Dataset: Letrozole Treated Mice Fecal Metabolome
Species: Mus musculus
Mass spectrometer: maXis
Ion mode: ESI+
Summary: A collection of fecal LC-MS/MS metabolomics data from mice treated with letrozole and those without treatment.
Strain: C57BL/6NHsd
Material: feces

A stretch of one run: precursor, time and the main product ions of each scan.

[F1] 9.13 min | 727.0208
117.0860 : 84
157.1153 : 27
160.1406 : 15
175.1295 : 100
186.1252 : 17
197.1129 : 33
215.1412 : 26
233.1719 : 72
291.2150 : 34
302.2024 : 21
337.0997 : 44
365.1333 : 61
389.2508 : 61
402.2052 : 16
433.2661 : 17
447.2864 : 56
483.3542 : 15
505.3255 : 25
563.3893 : 17
621.4213 : 32
622.4302 : 25
679.4704 : 17

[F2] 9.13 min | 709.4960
115.0693 : 6
117.0863 : 10
133.0798 : 4
157.1216 : 5
175.1299 : 12
233.1726 : 10
291.2162 : 4
365.1352 : 100
366.1365 : 32
367.1410 : 5

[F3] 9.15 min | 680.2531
337.1028 : 50
338.1058 : 9
365.1343 : 100
366.1371 : 24

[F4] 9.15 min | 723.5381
117.0864 : 55
157.1171 : 25
175.1326 : 57
186.1195 : 24
197.1112 : 19
215.1609 : 20
233.1716 : 100
291.2128 : 35
299.7280 : 15
331.2054 : 20
337.0939 : 22
349.2570 : 18
365.1356 : 49
367.2641 : 18
389.2455 : 36
426.3213 : 13
447.2847 : 19
465.3329 : 12
496.3235 : 14
505.3364 : 18
563.3791 : 13
621.4156 : 26

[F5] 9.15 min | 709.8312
115.0746 : 6
117.0898 : 22
133.0835 : 11
157.1166 : 13
175.1296 : 25
177.1035 : 5
215.1607 : 5
233.1762 : 17
263.1872 : 4
271.7028 : 5
291.2086 : 6
319.1616 : 5
337.1075 : 5
365.1365 : 100
366.1345 : 38
366.1805 : 5
367.1392 : 9
389.2660 : 4
407.3029 : 4
550.3561 : 4
690.5004 : 4
707.4639 : 6

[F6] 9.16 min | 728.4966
117.0878 : 37
175.1317 : 21
186.1186 : 13
215.1421 : 17
215.1634 : 11
233.1708 : 35
291.2138 : 12
331.2106 : 16
337.1006 : 23
337.2733 : 9
349.2570 : 10
365.1347 : 79
366.1342 : 15
367.1420 : 11
389.2586 : 11
447.2888 : 19
505.3304 : 22
563.3779 : 33
621.4116 : 13
679.4578 : 20
726.5318 : 14
728.4933 : 100

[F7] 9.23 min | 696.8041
115.0720 : 24
117.0877 : 42
118.0887 : 14
157.1175 : 19
175.1293 : 62
187.1099 : 14
191.1241 : 13
205.1439 : 10
215.1619 : 10
233.1735 : 52
277.1479 : 12
284.1724 : 12
337.1008 : 100
338.1015 : 12
349.2574 : 11
365.1309 : 13
381.1028 : 27
385.2260 : 11
407.2865 : 13
419.2646 : 14
488.3031 : 11
651.4326 : 14

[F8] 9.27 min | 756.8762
99.0738 : 15
115.0692 : 17
117.0845 : 58
157.1180 : 19
175.1291 : 100
176.1339 : 20
177.1113 : 16
215.1603 : 18
233.1682 : 42
239.1464 : 19
244.1563 : 15
273.1959 : 13
302.2040 : 16
327.2048 : 13
341.2112 : 18
365.1364 : 13
429.2728 : 13
445.2418 : 18
448.2932 : 18
496.3175 : 17
591.3745 : 13
625.3802 : 17

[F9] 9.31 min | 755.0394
117.0874 : 16
157.1207 : 35
175.1285 : 100
206.1349 : 14
215.1377 : 14
215.1610 : 23
231.1589 : 23
233.1734 : 84
244.1675 : 32
291.2143 : 35
367.2724 : 21
371.2309 : 20
389.2479 : 29
407.2981 : 17
425.3079 : 19
447.2916 : 20
505.3408 : 24
563.3665 : 31
621.4205 : 15
622.4162 : 15
679.4620 : 22
737.5068 : 16

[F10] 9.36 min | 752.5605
87.0390 : 14
99.0761 : 15
115.0715 : 29
117.0866 : 89
133.0826 : 15
157.1177 : 31
175.1305 : 100
176.1301 : 28
186.1204 : 26
215.1451 : 27
233.1743 : 51
291.2159 : 55
313.1979 : 15
349.2574 : 22
389.2475 : 26
407.2945 : 18
447.2967 : 29
465.3454 : 15
505.3323 : 16
621.4153 : 14
679.4604 : 16
737.5027 : 20

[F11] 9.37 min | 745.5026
115.0702 : 13
117.0865 : 100
118.0937 : 9
133.0813 : 20
157.1202 : 46
175.1290 : 53
217.1180 : 10
221.1438 : 11
233.1750 : 54
235.1446 : 9
249.1644 : 13
291.2142 : 10
337.1044 : 14
365.1326 : 12
371.2219 : 11
419.2594 : 11
447.3103 : 13
561.3518 : 10
576.3984 : 11
605.5455 : 10
695.4692 : 9
737.4888 : 10

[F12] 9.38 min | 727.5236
97.0580 : 11
115.0726 : 23
117.0865 : 100
133.0827 : 13
157.1184 : 32
159.1323 : 14
164.9197 : 10
175.1289 : 51
177.1159 : 12
215.1606 : 12
221.1330 : 20
233.1689 : 39
239.1499 : 13
244.1748 : 10
291.2144 : 24
313.1941 : 10
337.0997 : 25
338.1101 : 13
371.2304 : 13
445.3216 : 12
477.2921 : 10
493.2911 : 12

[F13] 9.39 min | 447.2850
149.0219 : 6
161.1255 : 4
163.0712 : 5
164.0748 : 13
165.0877 : 23
166.1042 : 5
188.0414 : 20
189.0454 : 8
189.1256 : 6
190.0967 : 5
197.1005 : 7
225.0379 : 6
286.1017 : 6
295.1252 : 7
296.1382 : 7
311.1605 : 6
323.1565 : 5
346.7826 : 5
389.1635 : 4
428.3579 : 14
445.2256 : 15
447.2837 : 100

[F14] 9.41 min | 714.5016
99.0778 : 11
117.0874 : 33
133.0804 : 17
157.1184 : 25
159.1355 : 17
175.0900 : 13
175.1284 : 100
177.1080 : 24
233.1730 : 71
239.1488 : 19
297.1911 : 11
327.1951 : 15
337.1033 : 21
349.2516 : 15
365.1344 : 12
383.2790 : 12
385.2562 : 16
386.2485 : 16
465.3406 : 12
505.3313 : 12
609.3722 : 16
709.4791 : 14

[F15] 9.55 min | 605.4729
157.1014 : 1
233.1718 : 1
307.2219 : 18
308.2288 : 4
309.2203 : 1
321.2383 : 12
322.2391 : 2
337.1004 : 1
563.3632 : 1
605.4717 : 100

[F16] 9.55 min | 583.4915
81.0628 : 7
97.0952 : 8
105.0654 : 5
111.1084 : 6
121.0937 : 7
123.1123 : 9
133.0946 : 8
135.1126 : 16
139.1137 : 5
161.1318 : 5
163.1453 : 6
165.1320 : 9
217.1917 : 17
221.1559 : 10
235.2023 : 13
239.1208 : 5
253.2147 : 6
285.2363 : 6
286.2452 : 5
299.1375 : 100
300.1400 : 16
563.3905 : 5

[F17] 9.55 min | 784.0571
115.0683 : 19
117.0863 : 69
157.1188 : 41
159.1343 : 22
175.1302 : 71
186.1213 : 23
215.1423 : 49
233.1707 : 100
244.1659 : 18
262.1953 : 23
273.1854 : 30
291.2148 : 67
309.2233 : 27
349.2516 : 32
389.2502 : 34
425.3185 : 15
447.2929 : 17
505.3332 : 24
523.3806 : 18
563.3737 : 33
781.5020 : 25
781.5818 : 32

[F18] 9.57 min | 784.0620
115.0717 : 42
117.0865 : 81
157.1188 : 43
159.1299 : 14
175.1288 : 97
176.1345 : 15
186.1228 : 47
215.1404 : 24
233.1715 : 100
251.1848 : 16
273.1823 : 20
291.2150 : 44
367.2637 : 14
389.2586 : 27
407.3037 : 16
447.2905 : 40
465.3433 : 14
505.3353 : 22
563.3745 : 18
621.4145 : 28
737.5065 : 20
784.0611 : 23

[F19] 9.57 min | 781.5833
99.0771 : 21
117.0875 : 42
157.1172 : 32
175.1284 : 68
186.1225 : 44
204.1513 : 25
233.1723 : 100
291.2174 : 39
302.2062 : 22
337.1039 : 36
349.2538 : 18
407.2956 : 35
447.2881 : 39
465.3741 : 21
466.3761 : 18
505.3397 : 22
563.3803 : 22
621.4125 : 20
679.4715 : 19
737.5085 : 20
779.1922 : 22
781.5757 : 18

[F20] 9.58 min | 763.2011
99.0737 : 14
115.0693 : 27
117.0884 : 40
118.0916 : 12
133.0805 : 16
157.1211 : 36
173.1123 : 19
175.1315 : 100
177.1093 : 13
233.1750 : 28
234.1722 : 14
283.1710 : 14
291.2190 : 19
337.1034 : 32
349.2561 : 13
365.2444 : 10
446.2292 : 11
447.2892 : 19
447.3281 : 13
448.2986 : 10
464.2867 : 13
560.4035 : 14

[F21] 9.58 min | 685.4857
115.0725 : 21
117.0885 : 66
133.0822 : 34
157.1177 : 39
175.1307 : 100
177.1114 : 15
186.1197 : 18
233.1707 : 65
274.1740 : 16
283.1728 : 16
291.2211 : 38
313.2771 : 43
337.0961 : 18
371.2209 : 15
371.2554 : 15
447.2919 : 21
483.3457 : 14
567.3419 : 17
625.3807 : 20
679.4628 : 14
681.4720 : 14
683.4242 : 22

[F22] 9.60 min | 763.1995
117.0875 : 49
157.1194 : 30
159.1320 : 21
166.1244 : 17
175.1302 : 68
187.0366 : 21
189.1079 : 14
215.1633 : 17
221.1372 : 17
233.1734 : 50
235.1561 : 14
255.1593 : 13
291.2118 : 13
337.1044 : 100
338.1117 : 20
349.2554 : 23
447.2887 : 74
448.2923 : 47
449.2801 : 15
464.2920 : 12
521.3218 : 12
760.5443 : 12

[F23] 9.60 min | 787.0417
117.0876 : 42
157.1191 : 38
175.1318 : 63
186.1198 : 24
206.1341 : 15
215.1398 : 18
233.1738 : 32
291.2132 : 30
302.2024 : 17
331.2130 : 16
365.1345 : 32
389.2456 : 27
447.2894 : 36
505.3389 : 25
563.3710 : 33
621.4155 : 29
679.4637 : 19
737.5051 : 17
784.0659 : 18
784.5567 : 19
785.0692 : 18
787.0413 : 100

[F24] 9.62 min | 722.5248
115.0708 : 34
117.0861 : 58
157.1176 : 36
175.1317 : 100
177.1126 : 17
185.1114 : 19
215.1515 : 19
233.1737 : 73
270.7057 : 18
291.2183 : 40
292.2312 : 20
349.2645 : 18
389.2508 : 53
438.2816 : 22
447.2993 : 26
505.3298 : 29
540.4922 : 18
558.5098 : 58
621.4072 : 17
674.4952 : 19
679.4822 : 20
680.4592 : 26

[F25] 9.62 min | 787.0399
117.0861 : 43
157.1198 : 18
175.1291 : 43
186.1204 : 52
215.1428 : 29
233.1697 : 41
273.1844 : 19
291.2162 : 28
365.1377 : 22
389.2487 : 47
390.2586 : 21
447.2901 : 40
448.2950 : 29
505.3358 : 38
563.3884 : 23
621.4172 : 30
679.4518 : 30
680.4709 : 18
737.5005 : 20
784.0526 : 30
784.5567 : 36
787.0411 : 100

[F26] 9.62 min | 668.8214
115.0700 : 45
117.0872 : 86
133.0832 : 29
157.1188 : 31
175.1299 : 100
177.1044 : 16
191.1260 : 16
215.1619 : 12
233.1731 : 46
234.1753 : 21
332.2052 : 13
337.1049 : 18
389.2466 : 24
407.2220 : 13
425.2695 : 14
448.2932 : 16
477.2965 : 13
505.3189 : 14
518.3454 : 12
560.3828 : 12
565.3549 : 13
599.4280 : 28

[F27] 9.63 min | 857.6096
115.0749 : 20
117.0870 : 100
147.0964 : 16
157.1178 : 47
175.1290 : 89
177.1091 : 21
184.0699 : 25
186.1181 : 16
206.1327 : 18
217.1781 : 20
233.1724 : 43
389.2734 : 17
408.3020 : 19
433.3076 : 17
533.3318 : 16
616.4749 : 21
651.4293 : 25
767.5158 : 25
795.5517 : 17
854.6133 : 27
855.1259 : 41
857.6179 : 34

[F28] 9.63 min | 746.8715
115.0711 : 34
117.0876 : 100
133.0829 : 39
137.1008 : 13
157.1186 : 20
159.1390 : 11
173.0953 : 11
175.1279 : 52
177.1103 : 24
233.1769 : 26
291.2143 : 16
337.1066 : 14
371.2364 : 16
375.2471 : 9
393.2233 : 11
407.2985 : 9
498.8090 : 10
519.3549 : 9
549.3755 : 11
581.3603 : 11
639.3893 : 9
706.5087 : 10

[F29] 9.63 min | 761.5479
99.0810 : 14
115.0711 : 27
117.0890 : 48
118.0911 : 16
133.0812 : 13
157.1173 : 41
172.1067 : 14
175.1305 : 74
187.0366 : 24
221.1402 : 18
233.1727 : 52
291.2248 : 13
337.1037 : 100
338.1071 : 22
371.2331 : 14
389.2575 : 15
445.2280 : 17
446.2350 : 16
447.2890 : 54
448.2931 : 19
634.4357 : 15
735.5022 : 13

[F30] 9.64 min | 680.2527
337.1027 : 45
338.1053 : 11
365.1347 : 100
366.1365 : 25

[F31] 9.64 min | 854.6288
115.0713 : 66
117.0861 : 37
147.0957 : 17
157.1192 : 100
159.1329 : 24
175.1294 : 71
186.1216 : 26
215.1642 : 35
233.1713 : 79
270.7041 : 16
291.2109 : 28
322.2173 : 17
331.2266 : 21
407.2962 : 17
420.2710 : 17
530.3834 : 19
563.3816 : 18
651.4283 : 15
705.5193 : 15
709.4679 : 24
848.5747 : 17
854.6333 : 35

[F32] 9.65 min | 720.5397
99.0755 : 21
115.0711 : 28
117.0871 : 100
157.1193 : 53
175.1295 : 100
176.1345 : 21
195.1524 : 16
215.1437 : 19
233.1729 : 82
234.1762 : 41
251.1810 : 17
291.2143 : 61
292.2189 : 15
331.2072 : 17
349.2556 : 20
447.2925 : 31
467.3113 : 17
505.3323 : 23
563.3714 : 28
621.4119 : 22
679.4595 : 25
680.4550 : 15

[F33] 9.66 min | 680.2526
337.1026 : 42
338.1075 : 10
365.1339 : 100
366.1365 : 21

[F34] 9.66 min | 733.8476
108.0817 : 16
115.0703 : 49
117.0870 : 94
133.0805 : 33
157.1187 : 65
159.1329 : 20
166.1189 : 19
175.1289 : 100
177.1101 : 46
186.1239 : 16
195.1174 : 19
233.1725 : 90
291.2140 : 55
337.0968 : 17
349.2525 : 17
365.1295 : 21
393.2046 : 16
407.2963 : 16
447.3016 : 19
491.3135 : 14
599.4263 : 20
604.4203 : 16

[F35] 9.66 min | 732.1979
99.0724 : 16
115.0731 : 40
117.0869 : 100
157.1210 : 46
159.1332 : 16
173.1146 : 14
175.1305 : 80
233.1717 : 51
251.2029 : 12
283.1689 : 13
291.2137 : 18
349.2198 : 11
349.2509 : 15
365.1244 : 13
407.3070 : 11
447.2873 : 12
460.2993 : 11
465.2627 : 15
466.8136 : 10
599.4326 : 10
679.4468 : 14
710.4751 : 16

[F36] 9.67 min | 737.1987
99.0773 : 34
115.0707 : 26
117.0874 : 54
157.1180 : 52
158.1215 : 20
175.1283 : 100
176.1320 : 32
186.1214 : 27
215.1543 : 19
233.1730 : 62
243.1572 : 19
251.1873 : 17
291.2209 : 26
365.1352 : 20
407.2944 : 21
409.2634 : 23
433.2788 : 23
447.3362 : 18
599.4259 : 67
600.4453 : 23
621.4139 : 19
737.2018 : 18

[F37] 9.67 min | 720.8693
115.0727 : 55
117.0858 : 99
157.1188 : 55
159.1351 : 23
175.1299 : 88
233.1717 : 100
234.1794 : 21
244.1646 : 18
291.2136 : 47
367.2732 : 18
389.2475 : 22
407.2988 : 20
409.2650 : 18
447.2928 : 34
465.3339 : 20
505.3295 : 18
506.3240 : 23
563.3790 : 22
599.4371 : 26
600.4271 : 19
621.4125 : 44
679.4628 : 41

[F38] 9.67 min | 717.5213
115.0695 : 35
117.0861 : 83
133.0818 : 30
157.1212 : 22
159.1342 : 21
166.1287 : 17
175.1288 : 100
191.1261 : 21
209.1300 : 17
215.1578 : 20
233.1711 : 59
291.2137 : 44
337.1088 : 17
349.2570 : 24
351.2332 : 18
407.3006 : 36
563.3755 : 17
599.4302 : 29
600.4297 : 20
621.4240 : 27
667.4128 : 17
714.5333 : 18

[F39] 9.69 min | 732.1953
87.0387 : 27
99.0752 : 21
101.0910 : 15
115.0701 : 38
117.0868 : 69
133.0811 : 17
157.1184 : 78
158.1209 : 13
175.1295 : 100
197.1091 : 16
215.1569 : 16
233.1725 : 55
291.2132 : 34
337.1026 : 81
338.1081 : 46
339.1060 : 13
365.1355 : 14
477.3019 : 13
546.3796 : 17
599.4185 : 18
611.3585 : 13
665.4551 : 14

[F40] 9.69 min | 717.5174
108.0833 : 12
115.0710 : 56
117.0872 : 91
118.0894 : 15
133.0838 : 22
157.1183 : 39
159.1350 : 19
175.1293 : 100
191.1248 : 15
221.1375 : 17
233.1714 : 95
235.1479 : 13
239.1513 : 15
251.1863 : 14
273.1782 : 13
291.2114 : 44
407.2314 : 13
447.2919 : 19
505.3270 : 14
599.4430 : 17
616.4563 : 20
634.4498 : 13

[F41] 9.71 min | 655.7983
115.0706 : 14
117.0858 : 24
133.0816 : 8
134.0862 : 6
157.1173 : 17
175.1310 : 35
177.1110 : 8
186.1228 : 9
233.1705 : 24
235.1534 : 6
292.2177 : 7
337.1006 : 100
338.1050 : 86
339.1078 : 36
389.2469 : 6
421.2407 : 9
447.2883 : 12
483.3067 : 8
505.3351 : 16
595.3608 : 8
621.4186 : 10
653.4020 : 8

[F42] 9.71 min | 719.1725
99.0738 : 18
101.0911 : 13
115.0731 : 28
117.0864 : 100
157.1187 : 40
175.1296 : 62
177.1088 : 22
186.1219 : 26
215.1544 : 14
233.1732 : 63
262.1939 : 16
291.2142 : 30
292.2188 : 11
349.2548 : 15
407.3011 : 18
447.2896 : 12
505.3299 : 31
523.3848 : 12
542.3906 : 13
558.4266 : 12
563.3747 : 14
679.4529 : 15

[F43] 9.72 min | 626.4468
99.0776 : 36
115.0698 : 45
117.0867 : 63
133.0840 : 27
157.1205 : 18
175.1290 : 100
215.1586 : 18
233.1722 : 70
291.2151 : 38
301.1996 : 14
314.2048 : 14
349.2764 : 14
361.2151 : 18
389.2512 : 19
419.2606 : 26
433.2678 : 23
447.2863 : 17
462.8244 : 14
496.3248 : 14
505.3439 : 14
623.4186 : 15
624.4026 : 14

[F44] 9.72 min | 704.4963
117.0871 : 24
157.1204 : 4
163.0701 : 5
175.1283 : 13
205.1359 : 4
233.1749 : 6
291.2198 : 3
337.1042 : 7
355.2747 : 3
365.1339 : 100
366.1364 : 11
463.2864 : 4
563.3791 : 3

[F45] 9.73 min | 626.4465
115.0709 : 17
117.0868 : 38
133.0805 : 15
157.1139 : 29
161.1131 : 13
175.1286 : 100
195.1199 : 15
233.0771 : 16
233.1721 : 64
287.1843 : 18
289.2010 : 14
333.1819 : 20
337.1012 : 23
391.2357 : 20
427.2955 : 14
433.2692 : 19
463.2864 : 26
519.3240 : 14
563.3701 : 16
579.3794 : 17
621.4210 : 20
623.4089 : 14

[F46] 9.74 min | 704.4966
87.0382 : 4
115.0710 : 8
117.0866 : 13
133.0811 : 7
145.0830 : 4
157.1194 : 10
175.1311 : 18
177.1068 : 6
233.1725 : 12
281.1887 : 4
291.2135 : 8
337.1060 : 6
349.2586 : 5
355.2588 : 4
365.1346 : 100
366.1338 : 18
368.2726 : 5
377.2195 : 4
410.7595 : 5
491.3135 : 5
532.3708 : 3
535.3400 : 4

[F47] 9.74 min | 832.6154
115.0721 : 36
117.0882 : 58
157.1198 : 57
159.1337 : 20
175.1281 : 82
179.1117 : 17
186.1198 : 23
219.1558 : 26
233.1710 : 100
237.1610 : 17
270.7055 : 26
291.2139 : 50
295.2009 : 24
367.2675 : 20
375.2341 : 19
389.2680 : 17
411.2922 : 30
505.3342 : 19
563.3737 : 22
660.4826 : 17
674.5092 : 22
737.5151 : 22

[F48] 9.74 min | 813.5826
101.0896 : 15
115.0709 : 25
117.0872 : 45
133.0811 : 24
157.1191 : 55
158.1244 : 23
159.1335 : 15
175.1287 : 100
176.1329 : 14
186.1185 : 20
215.1432 : 22
233.1706 : 45
234.1763 : 17
235.1610 : 17
273.1906 : 20
291.2125 : 25
302.2042 : 15
447.2878 : 28
563.3743 : 17
679.4612 : 14
795.5367 : 14
813.5922 : 15

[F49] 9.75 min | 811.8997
99.0752 : 14
101.0908 : 16
115.0730 : 38
117.0864 : 89
137.1048 : 19
157.1184 : 65
175.1306 : 100
176.1305 : 19
186.1221 : 21
192.1604 : 19
215.1605 : 16
233.1709 : 78
242.1840 : 18
291.2138 : 16
311.2966 : 12
349.2574 : 15
389.2548 : 35
407.2945 : 27
425.3098 : 12
447.2883 : 25
505.3336 : 26
563.3668 : 12

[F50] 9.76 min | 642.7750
99.0757 : 22
117.0881 : 60
133.0799 : 20
157.1168 : 35
175.1300 : 100
177.1095 : 26
233.1716 : 59
291.2125 : 38
313.1982 : 21
337.1063 : 25
355.2295 : 26
365.1365 : 21
389.2509 : 31
435.2622 : 27
447.2931 : 52
493.2996 : 21
505.3378 : 36
506.3353 : 20
563.3716 : 27
609.3767 : 46
621.4234 : 33
622.4171 : 24

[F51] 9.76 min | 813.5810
99.0776 : 25
117.0878 : 71
133.0851 : 23
157.1196 : 62
159.1336 : 18
175.1287 : 100
233.1715 : 93
244.1636 : 24
291.2167 : 23
331.2170 : 18
337.1092 : 17
349.2575 : 20
389.2567 : 23
447.2906 : 17
523.3759 : 17
563.3789 : 21
564.3754 : 21
621.4205 : 18
679.4626 : 27
811.0950 : 19
811.5689 : 21
813.5849 : 43

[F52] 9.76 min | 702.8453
99.0741 : 18
115.0726 : 14
117.0865 : 73
133.0834 : 30
157.1206 : 29
159.1331 : 12
173.1160 : 18
175.1307 : 75
215.1583 : 15
221.1360 : 17
233.1746 : 56
283.1714 : 15
291.2166 : 20
337.1009 : 40
350.2590 : 21
365.1325 : 100
419.2530 : 15
421.2365 : 16
464.2925 : 13
570.3553 : 16
632.4370 : 12
653.4150 : 14

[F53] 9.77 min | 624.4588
117.0868 : 100
133.0738 : 17
157.1175 : 26
158.1254 : 16
175.1300 : 38
177.1065 : 30
179.1423 : 14
191.1268 : 18
215.1607 : 15
233.1718 : 27
235.1502 : 17
337.0993 : 18
365.1336 : 14
389.2411 : 23
407.2975 : 31
445.2828 : 14
447.2901 : 16
449.2641 : 26
505.3320 : 16
521.3243 : 16
563.3834 : 15
579.3674 : 14

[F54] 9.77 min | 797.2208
83.0795 : 15
99.0767 : 19
115.0698 : 26
117.0871 : 50
157.1177 : 35
159.1325 : 16
175.1310 : 100
177.1077 : 18
184.0738 : 18
192.1542 : 17
215.1568 : 16
226.9482 : 17
233.1712 : 68
239.1537 : 18
244.1602 : 18
283.1731 : 16
291.2195 : 19
302.2062 : 16
407.2928 : 17
563.3671 : 19
599.4217 : 16
600.4290 : 15

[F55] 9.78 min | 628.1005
87.0402 : 19
115.0713 : 36
117.0877 : 57
133.0835 : 21
157.1066 : 16
158.0904 : 19
172.1044 : 16
175.1301 : 62
233.1715 : 100
337.0992 : 16
389.2508 : 20
391.2319 : 17
447.2940 : 30
449.2640 : 15
491.3126 : 16
505.3321 : 22
563.3826 : 19
565.3510 : 16
566.3618 : 15
608.4122 : 17
621.4128 : 25
623.3949 : 16

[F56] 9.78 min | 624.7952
87.0396 : 24
115.0743 : 17
117.0871 : 100
137.1026 : 15
147.0987 : 15
157.1227 : 27
165.1000 : 14
175.1292 : 72
195.1192 : 18
233.1728 : 55
244.1693 : 15
291.2114 : 14
389.2451 : 25
419.2639 : 14
433.2747 : 17
447.2903 : 30
449.2698 : 34
503.3208 : 14
507.3067 : 16
565.3558 : 24
618.4332 : 15
621.4133 : 29

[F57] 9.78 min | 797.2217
99.0775 : 31
115.0710 : 47
117.0871 : 51
133.0772 : 11
157.1176 : 64
175.1282 : 89
176.1315 : 19
191.1236 : 12
215.1415 : 13
233.1709 : 100
283.1698 : 15
337.1066 : 19
349.2580 : 20
351.2328 : 14
428.2917 : 14
437.2315 : 11
468.2876 : 15
477.3101 : 12
551.3986 : 14
723.4590 : 12
734.5338 : 15
795.5498 : 11

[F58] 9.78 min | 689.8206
115.0718 : 31
117.0863 : 72
133.0788 : 23
159.1323 : 14
175.1303 : 80
177.1122 : 14
195.1202 : 16
209.1379 : 19
233.1730 : 100
263.1807 : 15
281.1828 : 21
291.2133 : 49
293.6916 : 16
310.1986 : 14
313.2729 : 29
314.2779 : 15
377.2197 : 15
391.2346 : 19
477.3011 : 19
604.4350 : 14
686.9553 : 14
687.5117 : 18

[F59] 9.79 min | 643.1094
115.0696 : 25
117.0878 : 100
157.1184 : 42
175.1312 : 77
215.1586 : 24
233.1732 : 61
244.1620 : 18
313.1942 : 24
319.1738 : 18
337.1036 : 29
349.2631 : 18
371.2402 : 20
377.2084 : 33
389.2443 : 22
447.2874 : 49
491.3123 : 24
493.2993 : 28
505.3348 : 40
551.3464 : 25
563.3773 : 26
622.4097 : 22
641.4725 : 37

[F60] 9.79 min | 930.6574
115.0737 : 14
117.0864 : 26
133.0835 : 12
157.1185 : 12
165.0980 : 18
175.1281 : 31
186.1226 : 11
191.1334 : 13
206.1398 : 16
233.1704 : 17
302.2003 : 17
331.2198 : 22
349.2508 : 11
369.2495 : 15
593.3981 : 15
623.3907 : 13
681.4368 : 12
797.5198 : 15
927.6582 : 17
928.1716 : 37
928.6818 : 35
930.6566 : 100

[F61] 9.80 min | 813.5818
115.0703 : 20
117.0866 : 100
157.1185 : 43
175.1297 : 99
186.1197 : 62
215.1429 : 36
233.1728 : 100
244.1636 : 42
273.1822 : 21
291.2155 : 39
302.2024 : 27
349.2548 : 25
389.2546 : 31
407.2974 : 24
447.2925 : 39
505.3338 : 30
563.3755 : 36
621.4178 : 28
679.4548 : 23
737.5057 : 23
811.1001 : 24
813.5793 : 63

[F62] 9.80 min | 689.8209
99.0755 : 29
115.0706 : 35
116.0776 : 18
117.0880 : 79
134.1149 : 18
157.1195 : 55
175.1288 : 76
186.1214 : 18
191.1189 : 19
215.1584 : 22
233.1710 : 100
253.1605 : 19
291.2169 : 53
308.2451 : 21
313.2746 : 46
408.2885 : 26
435.2589 : 25
463.2868 : 22
491.3294 : 19
595.3616 : 20
681.4418 : 23
687.5154 : 20

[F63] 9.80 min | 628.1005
115.0696 : 47
117.0863 : 100
157.1189 : 55
175.1294 : 51
177.1105 : 18
195.1201 : 33
197.1130 : 19
215.1419 : 26
233.1721 : 83
245.1611 : 23
291.2136 : 31
333.1862 : 23
337.1035 : 25
389.2487 : 54
447.2880 : 46
449.2653 : 26
487.3318 : 21
505.3276 : 43
507.3112 : 20
563.3712 : 33
565.3552 : 18
621.4211 : 30
